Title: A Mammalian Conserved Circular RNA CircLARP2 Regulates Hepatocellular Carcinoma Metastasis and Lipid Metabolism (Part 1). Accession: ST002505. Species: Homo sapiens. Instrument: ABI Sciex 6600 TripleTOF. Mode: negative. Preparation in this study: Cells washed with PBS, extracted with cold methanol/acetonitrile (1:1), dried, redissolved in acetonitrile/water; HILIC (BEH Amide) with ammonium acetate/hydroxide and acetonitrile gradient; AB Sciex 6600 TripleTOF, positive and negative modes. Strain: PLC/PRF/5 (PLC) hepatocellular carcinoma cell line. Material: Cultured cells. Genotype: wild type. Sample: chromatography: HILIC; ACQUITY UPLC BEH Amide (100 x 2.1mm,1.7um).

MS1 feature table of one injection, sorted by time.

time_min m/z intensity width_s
6.64 338.053 1.1e3 5
6.64 230.066 9.6e2 6
6.64 735.073 8.6e2 3
6.64 719.096 8.6e2 5
6.66 324.093 2.8e3 6
6.66 145.595 2.3e3 6
6.66 359.122 1.6e3 15
6.66 408.167 1.2e3 9
6.67 578.057 1.5e3 3
6.67 378.149 1.3e3 5
6.67 594.034 9.1e2 5
6.68 173.501 6.0e3 4
6.68 435.169 4.3e3 5
6.68 243.025 3.6e3 2
6.68 387.040 3.2e3 4
6.68 259.002 2.7e3 6
6.68 71.014 2.1e3 6
6.68 351.095 1.5e3 5
6.68 346.124 1.3e3 7
6.68 381.020 1.3e3 3
6.68 273.967 8.8e2 3
6.69 428.090 2.8e3 3
6.69 393.051 2.7e3 3
6.69 415.034 2.5e3 4
6.69 70.031 1.6e3 5
6.69 351.086 1.2e3 8
6.69 101.025 9.4e2 7
6.69 171.009 9.3e2 6
6.69 230.345 8.9e2 3
6.70 112.041 5.3e3 5
6.70 365.060 3.4e3 5
6.70 115.050 2.0e3 4
6.70 400.095 1.7e3 6
6.70 197.056 1.1e3 5
6.70 248.968 1.0e3 5
6.70 303.055 9.8e2 5
6.71 116.035 5.7e3 5
6.71 213.051 3.0e3 7
6.71 456.221 2.3e3 4
6.71 579.250 1.1e3 3
